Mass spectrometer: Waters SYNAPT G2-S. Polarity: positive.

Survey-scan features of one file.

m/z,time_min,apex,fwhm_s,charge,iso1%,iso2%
321.126,0.78,1.5e3,3,-,-,-
282.089,0.78,1.5e3,4,-,-,-
289.067,0.78,1.4e3,4,-,-,-
453.204,0.78,1.4e3,5,-,-,-
346.128,0.78,1.4e3,4,-,-,-
149.024,0.78,1.0e3,7,-,-,-
277.101,0.78,9.5e2,7,-,-,-
253.224,0.78,8.6e2,4,-,-,-
283.084,0.78,8.4e2,3,-,-,-
310.197,0.78,7.2e2,5,-,-,-
288.084,0.80,1.3e3,7,-,-,-
111.090,0.80,1.0e3,13,-,-,-
275.102,0.80,9.9e2,11,-,-,-
165.111,0.80,7.7e2,6,-,-,-
615.394,0.81,1.5e3,8,1,34,-
294.169,0.81,1.0e3,9,-,-,-
352.209,0.81,9.1e2,11,-,-,-
310.164,0.81,8.9e2,9,-,-,-
170.126,0.84,8.1e2,14,-,-,-
332.327,0.95,1.3e3,11,-,-,-
800.237,1.00,2.5e3,24,-,-,-
685.193,1.03,8.6e3,125,-,-,-
705.122,1.05,1.5e3,88,-,-,-
707.116,1.05,1.0e3,12,-,-,-
763.209,1.05,7.6e2,18,-,-,-
686.191,1.07,6.5e3,142,-,-,-
684.192,1.08,1.3e4,151,-,-,-
538.154,1.08,1.0e3,17,1,34,-
759.211,1.11,9.3e3,213,-,-,-
176.873,1.11,9.6e2,32,-,-,-
160.899,1.11,9.3e2,13,-,-,-
150.111,1.11,7.9e2,27,-,-,-
610.175,1.13,7.2e3,109,1,60,-
687.191,1.13,3.1e3,116,-,-,-
503.099,1.13,6.7e2,49,-,-,-
514.526,1.15,2.0e4,31,1,40,8
486.496,1.15,1.4e4,23,1,31,7
208.167,1.15,1.9e3,149,-,-,-
570.588,1.15,1.4e3,24,1,41,-
366.405,1.15,1.2e3,9,-,-,-
802.235,1.15,1.2e3,20,-,-,-
542.557,1.15,8.5e2,16,1,38,-
394.435,1.15,8.3e2,13,-,-,-
458.465,1.16,2.1e4,28,1,32,6
355.065,1.16,1.3e3,121,-,-,-
528.505,1.16,1.2e3,24,1,43,-
422.466,1.16,1.0e3,12,-,-,-
782.140,1.16,8.2e2,25,-,-,-
530.521,1.18,1.5e3,18,1,36,-
415.030,1.18,8.4e2,27,-,-,-
472.444,1.18,8.3e2,19,-,-,-
401.211,1.18,7.0e2,25,-,-,-
194.151,1.20,7.3e2,53,-,-,-
551.624,1.21,2.1e3,95,-,-,-
801.236,1.21,2.0e3,30,-,-,-
402.403,1.21,1.4e3,12,-,-,-
474.459,1.23,9.8e2,10,1,37,-
502.491,1.23,9.5e2,10,1,37,-
522.588,1.23,8.3e2,10,-,-,-
500.474,1.23,7.3e2,16,1,39,-
326.374,1.25,2.4e3,19,1,27,-
707.121,1.25,1.0e3,43,-,-,-
360.357,1.27,2.9e5,30,1,24,3
268.296,1.27,6.6e3,37,1,21,-
388.388,1.27,3.3e3,36,1,36,-
346.341,1.28,6.9e2,11,-,-,-
332.327,1.30,4.2e5,32,1,22,2
240.265,1.30,1.0e4,31,1,15,-
522.589,1.32,7.8e2,26,1,44,-
782.131,1.32,6.7e2,13,-,-,-
304.296,1.33,1.7e4,95,1,24,3
212.234,1.33,7.1e2,19,-,-,-
169.964,1.33,7.0e2,27,-,-,-
550.620,1.38,4.2e3,163,-,-,-
376.351,1.38,9.1e2,16,-,-,-
284.327,1.40,7.5e3,75,1,27,-
688.190,1.40,1.4e3,46,1,35,-
363.368,1.47,7.9e2,17,-,-,-
706.121,1.60,1.1e3,24,-,-,-
537.158,1.65,1.0e3,48,-,-,-
538.156,1.67,8.8e2,27,-,-,-
401.211,1.70,9.7e2,6,-,-,-
488.505,1.73,6.6e2,10,-,-,-
487.499,1.79,2.7e3,147,-,-,-
144.100,1.82,6.8e2,10,-,-,-
341.013,1.89,9.1e2,81,1,38,-
707.124,1.92,8.6e2,11,1,65,-
536.157,1.93,2.2e3,108,-,-,-
281.047,1.93,1.3e3,71,-,-,-
802.240,1.93,8.0e2,8,1,29,-
763.207,1.93,7.5e2,42,-,-,-
334.133,1.95,1.1e3,52,-,-,-
359.119,1.95,1.1e3,43,-,-,-
460.473,1.95,7.4e2,21,-,-,-
614.172,1.99,7.5e2,25,-,-,-
182.079,1.99,7.4e2,26,-,-,-
352.122,2.00,8.5e2,33,-,-,-
350.107,2.02,1.5e3,71,1,29,-
612.174,2.04,3.2e3,105,-,-,-
112.894,2.04,1.2e3,99,-,-,-
688.190,2.09,1.5e3,68,-,-,-
139.913,2.09,8.8e2,33,-,-,-
282.089,2.09,7.8e2,37,-,-,-
334.129,2.09,7.3e2,6,-,-,-
402.092,2.19,1.7e3,79,-,-,-
312.151,2.20,1.2e3,70,-,-,-
528.506,2.20,1.0e3,41,-,-,-
265.112,2.22,2.2e3,92,-,-,-
194.076,2.22,7.3e2,33,-,-,-
375.093,2.24,1.8e3,64,-,-,-
613.174,2.24,1.4e3,98,-,-,-
386.119,2.24,8.4e2,79,-,-,-
130.157,2.25,7.1e2,7,-,-,-
231.063,2.29,1.0e3,104,-,-,-
288.083,2.29,7.7e2,18,-,-,-
258.276,2.29,7.4e2,110,-,-,-
295.125,2.31,7.9e2,58,-,-,-
241.269,2.34,1.3e3,75,-,-,-
304.057,2.34,6.8e2,32,-,-,-
801.236,2.37,1.8e3,87,1,48,30
363.368,2.47,7.3e2,12,-,-,-
226.178,2.52,8.0e2,33,-,-,-
460.471,2.52,7.7e2,38,-,-,-
705.121,2.57,1.1e3,28,-,-,-
706.126,2.61,9.0e2,10,-,-,-
230.245,2.63,1.0e3,137,-,-,-
705.128,2.66,8.2e2,10,-,-,-
149.024,2.68,1.0e3,35,-,-,-
402.095,2.68,8.6e2,10,-,-,-
335.336,2.68,6.6e2,19,-,-,-
836.235,2.72,8.3e2,9,-,-,-
802.235,2.74,1.0e3,28,-,-,-
366.403,2.89,8.1e2,23,-,-,-
705.121,2.93,9.1e2,76,-,-,-
781.127,3.01,6.8e2,11,-,-,-
516.533,3.03,9.1e2,37,-,-,-
779.138,3.11,2.2e3,75,-,-,-
665.570,3.15,7.0e2,20,-,-,-
780.138,3.16,1.8e3,50,-,-,-
348.320,3.18,6.7e2,42,-,-,-
217.102,3.23,7.7e2,55,-,-,-
615.393,3.30,1.8e3,25,1,43,-
665.571,3.30,7.2e2,25,-,-,-
253.044,3.31,1.2e3,64,-,-,-
439.166,3.33,1.5e3,88,-,-,-
278.097,3.36,6.7e2,17,-,-,-
282.088,3.38,1.0e3,61,-,-,-
148.995,3.38,7.3e2,40,-,-,-
283.084,3.40,7.3e2,15,-,-,-
281.085,3.43,6.3e3,76,-,-,-
780.142,3.48,1.3e3,12,-,-,-
837.223,3.50,7.2e2,56,-,-,-
305.041,3.58,7.5e2,36,-,-,-
781.136,3.60,1.4e3,40,-,-,-
528.505,3.65,8.0e2,23,1,28,-
423.192,3.67,2.3e3,90,1,21,-
705.115,3.68,6.7e2,6,-,-,-
665.577,3.75,7.2e2,5,-,-,-
182.188,3.77,4.1e3,75,-,-,-
304.057,3.85,8.5e2,52,-,-,-
230.137,3.85,7.2e2,26,-,-,-
706.123,3.85,6.8e2,24,-,-,-
781.139,3.87,1.3e3,29,-,-,-
183.191,3.95,6.9e2,52,-,-,-
331.056,3.97,1.1e3,79,-,-,-
780.141,3.99,1.4e3,21,-,-,-
782.137,4.00,7.4e2,55,-,-,-
275.102,4.04,2.1e3,74,-,-,-
144.100,4.17,7.8e2,11,-,-,-
118.085,4.22,1.0e3,14,-,-,-
169.131,4.24,9.7e2,66,-,-,-
139.049,4.26,9.6e2,4,-,-,-
761.210,4.27,3.6e3,33,1,54,-
150.110,4.27,1.7e3,78,-,-,-
836.225,4.27,1.6e3,92,-,-,-
551.624,4.27,1.3e3,49,-,-,-
168.045,4.27,1.2e3,10,1,18,-
350.107,4.27,1.1e3,12,1,25,-
305.042,4.27,7.7e2,11,-,-,-
265.112,4.29,1.2e4,8,1,14,3
186.071,4.29,2.8e3,7,1,10,-
402.093,4.29,2.4e3,12,-,-,-
194.076,4.29,1.8e3,8,-,-,-
302.099,4.29,1.7e3,8,-,-,-
334.132,4.29,1.6e3,8,-,-,-
344.109,4.29,1.4e3,7,-,-,-
226.177,4.29,1.4e3,8,1,16,-
212.125,4.29,1.2e3,8,-,-,-
688.190,4.29,1.1e3,12,-,-,-
164.089,4.29,1.0e3,8,-,-,-
182.079,4.29,8.7e2,17,-,-,-
224.088,4.29,8.4e2,7,-,-,-
209.150,4.29,8.1e2,10,-,-,-
324.141,4.29,7.4e2,8,-,-,-
401.211,4.29,7.1e2,13,-,-,-
286.068,4.29,7.0e2,8,-,-,-
336.149,4.29,6.9e2,8,-,-,-
129.100,4.31,4.9e3,4,-,-,-
231.063,4.31,1.9e3,9,-,-,-
312.151,4.31,7.3e2,13,-,-,-
111.090,4.34,1.1e4,5,1,7,-
170.127,4.34,9.3e3,5,-,-,-
289.067,4.34,5.0e3,10,1,15,-
359.119,4.34,4.7e3,8,1,20,11
386.118,4.34,4.3e3,10,1,25,-
288.084,4.34,3.2e3,9,1,24,-
315.082,4.34,2.7e3,8,-,-,-
252.167,4.34,2.7e3,5,-,-,-
375.093,4.34,2.4e3,14,1,22,-
226.104,4.34,1.4e3,10,-,-,-
330.094,4.34,1.3e3,8,1,33,-
457.154,4.34,9.5e2,7,-,-,-
278.097,4.34,9.0e2,10,-,-,-
210.071,4.34,7.3e2,8,-,-,-
154.084,4.34,6.9e2,11,-,-,-
610.175,4.35,3.8e3,15,1,59,59
287.088,4.35,2.3e3,11,-,-,-
149.024,4.35,1.4e3,23,-,-,-
536.157,4.35,1.2e3,13,1,44,48
665.574,4.35,9.9e2,20,-,-,-
281.047,4.35,8.3e2,17,-,-,-
346.127,4.35,8.0e2,12,-,-,-
127.073,4.35,7.9e2,16,-,-,-
295.126,4.35,7.5e2,13,-,-,-
430.154,4.35,7.0e2,13,-,-,-
837.229,4.35,6.7e2,33,-,-,-
179.033,4.39,9.1e2,3,-,-,-
799.238,4.40,4.1e3,7,-,-,-
800.237,4.40,3.7e3,6,-,-,-
801.236,4.40,3.1e3,5,1,59,28
392.240,4.42,1.7e3,356,-,-,-
423.193,4.51,1.3e3,36,-,-,-
615.395,4.51,1.2e3,18,1,47,22
241.270,4.51,7.6e2,8,-,-,-
275.103,4.58,7.8e2,13,-,-,-
269.018,4.64,1.2e3,41,-,-,-
779.140,4.66,1.2e3,51,-,-,-
781.139,4.66,9.1e2,16,1,54,33
780.141,4.67,1.1e3,6,-,-,-
176.873,4.67,1.1e3,6,-,-,-
439.167,4.71,1.1e3,36,1,27,-
836.237,4.76,7.5e2,7,-,-,-
781.142,4.92,6.7e2,14,-,-,-
516.534,4.94,6.6e2,50,-,-,-
285.331,5.03,7.4e2,45,-,-,-
160.899,5.04,8.3e2,21,-,-,-
133.022,5.06,8.1e2,10,-,-,-
186.993,5.06,7.4e2,10,-,-,-
253.045,5.08,1.8e3,21,1,17,-
836.234,5.10,9.2e2,8,-,-,-
144.925,5.10,6.9e2,12,-,-,-
762.210,5.24,9.2e2,47,-,-,-
253.045,5.35,1.8e3,9,1,14,-
186.993,5.35,7.3e2,5,-,-,-
133.021,5.35,7.1e2,9,-,-,-
144.925,5.36,6.6e2,7,-,-,-
762.214,5.46,8.3e2,11,-,-,-
835.221,5.63,1.1e3,11,-,-,-
269.018,5.85,8.0e2,5,-,-,-
393.244,5.85,6.7e2,10,-,-,-
801.237,5.87,8.8e2,12,-,-,-
611.180,5.96,8.6e2,13,-,-,-
331.056,6.00,7.8e2,10,-,-,-
231.063,6.02,1.3e3,25,-,-,-
423.193,6.07,1.4e3,64,-,-,-
688.194,6.07,6.7e2,18,-,-,-
281.049,6.10,7.0e2,8,-,-,-
439.167,6.15,7.5e2,29,-,-,-
446.128,6.19,9.1e2,9,-,-,-
169.131,6.28,7.2e2,7,-,-,-
285.330,6.28,6.9e2,67,-,-,-
799.237,6.30,8.3e2,22,-,-,-
688.189,6.39,7.4e2,68,-,-,-
295.126,6.79,8.0e2,20,-,-,-
326.374,6.80,9.5e2,39,-,-,-
224.090,6.84,7.1e2,10,-,-,-
312.151,6.86,7.9e2,12,-,-,-
762.213,6.87,1.0e3,13,-,-,-
281.047,6.92,6.7e2,21,-,-,-
360.121,7.29,8.3e2,13,1,37,-
305.040,7.31,6.7e2,16,-,-,-
266.117,7.36,6.7e2,6,-,-,-
687.182,7.39,7.3e2,11,1,61,-
687.191,7.41,1.6e3,145,-,-,-
212.234,7.53,7.6e2,7,-,-,-
764.628,7.53,7.0e2,26,-,-,-
688.191,7.58,7.6e2,45,1,43,-
762.207,7.59,1.4e3,64,-,-,-
439.166,7.61,6.7e2,7,1,27,-
665.572,7.63,1.2e3,39,-,-,-
331.056,7.68,1.1e3,30,-,-,-
446.128,7.75,1.4e3,33,-,-,-
836.226,7.75,1.3e3,21,-,-,-
430.155,7.78,1.5e3,37,1,28,-
611.175,8.07,1.2e3,132,-,-,-
388.390,8.10,8.0e2,6,-,-,-
762.207,8.32,1.0e3,15,-,-,-
230.245,8.32,7.5e2,25,-,-,-
688.188,8.34,8.0e2,34,-,-,-
762.206,8.40,1.2e3,29,-,-,-
414.162,8.42,6.7e2,9,-,-,-
226.104,8.47,8.1e2,87,-,-,-
312.151,8.47,7.7e2,18,-,-,-
377.091,8.49,7.7e2,11,-,-,-
403.097,8.52,6.6e2,19,-,-,-
346.305,8.54,7.3e2,17,-,-,-
285.331,8.54,7.1e2,42,-,-,-
376.095,8.55,1.0e3,22,-,-,-
387.119,8.57,7.0e2,14,-,-,-
403.093,8.61,7.4e2,24,-,-,-
387.125,8.61,6.6e2,14,-,-,-
536.157,8.63,6.7e2,28,-,-,-
836.230,8.81,8.8e2,20,-,-,-
687.190,8.92,1.6e3,117,-,-,-
439.166,8.92,6.6e2,19,-,-,-
194.076,8.94,1.3e3,74,-,-,-
132.100,8.94,6.7e2,23,-,-,-
401.127,8.95,1.0e3,11,-,-,-
261.073,8.95,6.7e2,29,-,-,-
423.191,8.99,1.2e3,27,-,-,-
352.209,8.99,9.9e2,20,-,-,-
431.157,8.99,8.1e2,11,-,-,-
401.120,8.99,7.9e2,5,-,-,-
294.169,9.01,1.6e3,52,1,25,-
375.092,9.02,6.8e3,11,1,20,-
386.118,9.02,3.2e3,11,-,-,-
331.056,9.02,1.7e3,12,-,-,-
304.057,9.02,1.6e3,11,1,31,-
287.088,9.02,1.4e3,19,-,-,-
473.127,9.02,1.4e3,9,-,-,-
305.040,9.02,1.4e3,37,-,-,-
346.066,9.02,1.2e3,6,1,17,-
344.108,9.02,1.0e3,36,1,26,-
457.154,9.02,9.7e2,12,-,-,-
266.114,9.02,9.1e2,6,-,-,-
360.081,9.02,7.9e2,5,-,-,-
419.117,9.02,7.3e2,10,-,-,-
316.085,9.02,6.9e2,4,-,-,-
209.151,9.02,6.8e2,11,-,-,-
665.570,9.04,3.1e3,8,1,53,-
738.611,9.04,1.2e3,11,1,53,-
310.163,9.04,1.1e3,93,1,34,-
122.079,9.04,7.0e2,6,-,-,-
154.084,9.06,2.0e3,5,-,-,-
302.099,9.06,2.0e3,18,-,-,-
415.148,9.06,1.1e3,12,1,21,-
180.099,9.06,9.2e2,6,-,-,-
127.073,9.06,9.0e2,7,-,-,-
199.104,9.06,9.0e2,5,-,-,-
373.136,9.06,8.5e2,16,-,-,-
695.619,9.06,8.3e2,6,1,57,-
185.078,9.06,8.2e2,7,-,-,-
208.093,9.06,7.5e2,4,-,-,-
236.145,9.06,7.3e2,7,-,-,-
364.135,9.06,7.1e2,6,-,-,-
324.178,9.06,6.8e2,14,-,-,-
226.104,9.07,2.7e3,5,-,-,-
182.078,9.07,2.6e3,5,1,20,-
432.172,9.07,2.6e3,5,-,-,-
312.150,9.07,2.2e3,5,-,-,-
275.101,9.07,2.0e3,183,1,19,-
295.125,9.07,1.9e3,5,1,24,-
346.127,9.07,1.8e3,6,1,23,-
150.110,9.07,1.8e3,162,-,-,-
408.172,9.07,1.5e3,5,1,29,-
118.085,9.07,1.5e3,5,-,-,-
337.137,9.07,1.4e3,5,-,-,-
164.089,9.07,1.3e3,5,-,-,-
691.586,9.07,1.3e3,7,1,71,-
240.229,9.07,1.0e3,9,-,-,-
651.556,9.07,9.5e2,8,1,44,-
253.115,9.07,8.4e2,7,-,-,-
324.143,9.07,8.3e2,28,-,-,-
414.162,9.07,8.2e2,10,1,26,-
681.567,9.07,7.7e2,13,1,51,-
417.161,9.07,7.5e2,5,-,-,-
488.200,9.07,7.4e2,8,-,-,-
319.127,9.07,7.3e2,6,-,-,-
136.059,9.07,6.9e2,8,-,-,-
186.103,9.07,6.7e2,4,-,-,-
612.172,9.09,1.0e3,103,-,-,-
404.091,9.09,7.5e2,23,-,-,-
168.045,9.11,1.8e3,44,1,14,-
377.090,9.11,8.7e2,16,-,-,-
403.143,9.11,7.4e2,6,-,-,-
316.079,9.11,7.3e2,14,-,-,-
401.127,9.11,7.3e2,12,-,-,-
371.118,9.11,6.8e2,38,-,-,-
348.321,9.13,8.9e2,59,-,-,-
330.093,9.14,1.1e3,18,-,-,-
332.055,9.14,7.2e2,15,-,-,-
454.154,9.14,7.0e2,19,-,-,-
326.373,9.17,7.9e2,56,-,-,-
186.055,9.19,6.9e2,27,-,-,-
762.207,9.21,1.0e3,25,1,56,-
344.110,9.24,7.3e2,19,-,-,-
392.240,9.26,1.8e3,188,-,-,-
266.115,9.26,7.5e2,30,-,-,-
611.175,9.27,1.3e3,157,-,-,-
387.120,9.36,9.9e2,24,-,-,-
